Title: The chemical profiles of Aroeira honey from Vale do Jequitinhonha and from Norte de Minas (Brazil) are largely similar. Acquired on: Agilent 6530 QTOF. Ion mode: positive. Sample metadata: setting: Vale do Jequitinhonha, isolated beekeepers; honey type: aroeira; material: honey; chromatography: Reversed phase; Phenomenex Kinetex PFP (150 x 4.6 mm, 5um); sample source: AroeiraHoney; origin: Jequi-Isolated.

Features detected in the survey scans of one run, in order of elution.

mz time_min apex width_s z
317.113 1.96 8.3e2 5 -
245.077 1.96 8.3e2 7 -
297.240 1.96 1.7e3 6 -
353.302 1.96 1.3e3 7 -
124.039 1.96 9.3e2 5 -
255.268 1.96 8.9e2 8 -
271.204 1.96 8.6e2 14 -
179.070 1.97 1.3e3 6 -
315.158 1.98 1.1e3 12 -
105.034 1.98 1.1e3 10 -
279.160 2.00 2.1e3 16 -
271.263 2.00 9.9e2 6 -
243.942 2.00 9.3e2 5 -
140.957 2.01 2.5e3 11 -
124.964 2.01 1.3e3 6 -
273.224 2.01 9.8e2 6 -
154.975 2.01 8.7e2 7 -
382.146 2.02 1.4e3 5 -
129.055 2.02 1.3e3 3 -
113.001 2.02 9.8e2 6 -
121.097 2.02 9.4e2 4 -
193.930 2.03 1.3e3 5 -
236.151 2.03 9.3e2 4 -
114.065 2.04 1.3e3 6 -
112.998 2.04 8.5e2 9 -
392.289 2.05 1.1e3 3 -
136.061 2.05 9.2e2 3 -
106.971 2.06 1.0e3 3 -
110.955 2.06 8.3e2 7 -
249.044 2.07 1.7e3 4 -
121.954 2.07 1.4e3 5 -
142.923 2.07 9.2e2 2 -
147.960 2.07 8.5e2 5 -
146.960 2.08 2.9e3 5 -
429.241 2.08 2.0e3 4 1
239.017 2.08 1.2e3 5 -
168.954 2.08 1.1e3 9 -
194.929 2.08 1.1e3 6 -
148.954 2.08 1.1e3 5 -
132.004 2.08 1.0e3 19 -
206.886 2.08 1.0e3 3 -
145.054 2.08 9.9e2 4 -
134.968 2.08 8.5e2 4 -
145.013 2.09 1.7e3 5 -
347.136 2.09 1.7e3 3 -
102.972 2.09 1.6e3 6 -
154.970 2.09 1.5e3 2 -
190.908 2.09 1.4e3 3 -
180.902 2.09 1.3e3 4 -
174.967 2.09 1.2e3 4 -
441.298 2.09 1.2e3 7 -
110.975 2.09 1.2e3 29 -
176.927 2.09 1.2e3 3 -
129.004 2.09 1.1e3 6 -
185.961 2.09 1.1e3 2 -
127.072 2.09 1.0e3 24 -
236.931 2.09 9.5e2 4 -
143.055 2.10 2.6e3 4 -
173.934 2.10 2.5e3 3 -
100.955 2.10 2.4e3 7 -
188.921 2.10 2.4e3 3 -
234.933 2.10 2.3e3 5 -
181.903 2.10 1.8e3 5 -
116.996 2.10 1.8e3 6 -
192.934 2.10 1.6e3 5 -
213.961 2.10 1.6e3 3 -
172.873 2.10 1.5e3 5 -
156.958 2.10 1.4e3 4 -
175.931 2.10 1.2e3 3 -
204.886 2.10 1.2e3 7 -
205.927 2.10 1.1e3 4 -
162.906 2.10 1.0e3 4 -
176.961 2.10 9.7e2 4 -
223.988 2.10 9.0e2 2 -
164.903 2.10 8.7e2 6 -
203.932 2.10 8.3e2 3 -
122.951 2.11 1.6e3 9 -
179.903 2.11 1.1e3 4 -
168.894 2.11 9.5e2 5 -
224.905 2.11 9.0e2 3 -
178.884 2.12 1.3e3 6 -
167.894 2.12 1.1e3 4 -
154.907 2.12 9.3e2 7 -
135.079 2.12 9.2e2 15 -
113.060 2.12 8.7e2 6 -
273.188 2.12 8.3e2 4 -
122.097 2.12 2.4e3 5 -
100.933 2.12 2.0e3 40 -
218.932 2.12 1.2e3 11 -
109.944 2.13 1.6e3 6 -
382.150 2.13 1.3e3 6 -
149.057 2.14 1.8e3 9 -
142.907 2.14 8.7e2 5 -
279.158 2.15 1.6e3 4 -
152.980 2.15 1.5e3 6 -
167.032 2.16 1.5e3 10 -
188.880 2.16 9.2e2 4 -
104.049 2.16 8.9e2 4 -
392.289 2.17 1.3e3 6 -
111.044 2.17 1.2e3 6 -
105.033 2.17 1.1e3 5 -
193.930 2.17 1.1e3 5 -
250.088 2.17 1.0e3 6 -
126.968 2.17 9.2e2 7 -
371.316 2.17 9.1e2 5 -
136.063 2.17 8.8e2 3 -
132.102 2.18 8.5e2 11 -
203.051 2.19 1.4e3 4 -
150.111 2.19 1.2e3 4 -
137.963 2.19 9.5e2 4 -
238.120 2.20 2.0e3 4 -
110.070 2.20 1.4e3 7 -
127.075 2.20 1.0e3 7 -
297.239 2.20 8.4e2 4 -
274.140 2.21 3.0e3 4 -
309.165 2.21 1.4e3 4 -
961.967 2.22 1.2e3 6 -
196.878 2.23 1.8e3 5 -
272.978 2.23 8.4e2 4 -
280.820 2.24 2.9e3 2 -
264.844 2.24 2.5e3 3 -
124.923 2.24 2.2e3 2 -
282.816 2.24 2.2e3 3 -
292.845 2.24 2.1e3 2 -
336.844 2.24 2.0e3 3 -
266.842 2.24 2.0e3 2 -
326.814 2.24 1.5e3 4 -
214.850 2.24 1.3e3 3 -
272.788 2.24 9.8e2 3 -
190.911 2.24 9.3e2 3 -
116.890 2.24 8.4e2 4 -
400.169 2.26 1.1e3 7 -
409.272 2.27 2.6e3 6 -
457.272 2.27 2.1e3 6 -
231.986 2.27 1.8e3 2 -
565.347 2.27 1.0e3 6 -
369.275 2.27 9.3e2 3 -
202.068 2.28 2.4e3 3 -
458.273 2.28 1.1e3 6 -
471.215 2.28 9.8e2 6 -
485.302 2.28 8.4e2 5 -
168.077 2.29 2.6e3 5 -
394.042 2.29 1.3e3 4 -
175.118 2.29 1.2e3 5 -
327.056 2.29 9.2e2 4 -
138.103 2.29 8.5e2 3 -
152.904 2.29 1.8e3 7 -
175.920 2.29 9.5e2 4 -
288.109 2.30 2.7e3 3 -
120.953 2.30 2.2e3 6 -
236.109 2.30 1.6e3 7 -
189.160 2.30 1.2e3 3 -
175.917 2.30 1.0e3 5 -
111.055 2.31 2.9e3 7 -
140.955 2.31 2.2e3 4 -
207.104 2.31 2.1e3 5 -
266.124 2.31 1.8e3 4 -
194.093 2.31 1.7e3 4 -
386.164 2.31 1.6e3 5 -
218.103 2.31 1.4e3 7 -
134.893 2.31 1.3e3 7 -
315.056 2.31 1.2e3 4 -
106.972 2.31 1.1e3 8 -
246.092 2.31 8.7e2 5 -
224.113 2.32 2.8e3 4 -
254.115 2.32 2.2e3 5 -
391.283 2.32 1.5e3 7 -
170.084 2.32 1.3e3 4 -
542.149 2.32 1.0e3 6 -
223.067 2.32 1.0e3 5 -
112.088 2.32 8.9e2 4 -
312.129 2.33 2.2e3 4 -
125.034 2.33 2.1e3 7 -
113.964 2.33 1.5e3 7 -
133.928 2.33 1.4e3 4 -
152.071 2.33 1.1e3 9 -
404.095 2.33 1.0e3 6 -
526.173 2.33 1.0e3 8 -
356.152 2.33 9.2e2 7 -
342.088 2.33 8.8e2 3 -
128.951 2.34 2.1e3 7 -
272.123 2.34 2.0e3 9 -
273.111 2.34 1.9e3 7 -
297.138 2.34 1.7e3 7 -
166.959 2.34 1.6e3 5 -
152.069 2.34 1.4e3 5 -
414.273 2.34 1.1e3 3 -
382.150 2.34 9.2e2 4 -
122.968 2.34 1.7e3 6 -
124.086 2.34 1.6e3 9 -
110.009 2.34 1.4e3 6 -
290.125 2.34 1.2e3 4 -
414.267 2.34 9.0e2 8 -
116.930 2.34 8.6e2 5 -
131.930 2.35 2.5e3 7 -
138.964 2.35 2.1e3 7 -
351.210 2.35 9.8e2 3 -
249.047 2.36 2.1e3 3 -
301.017 2.36 1.9e3 4 -
280.998 2.36 1.3e3 4 -
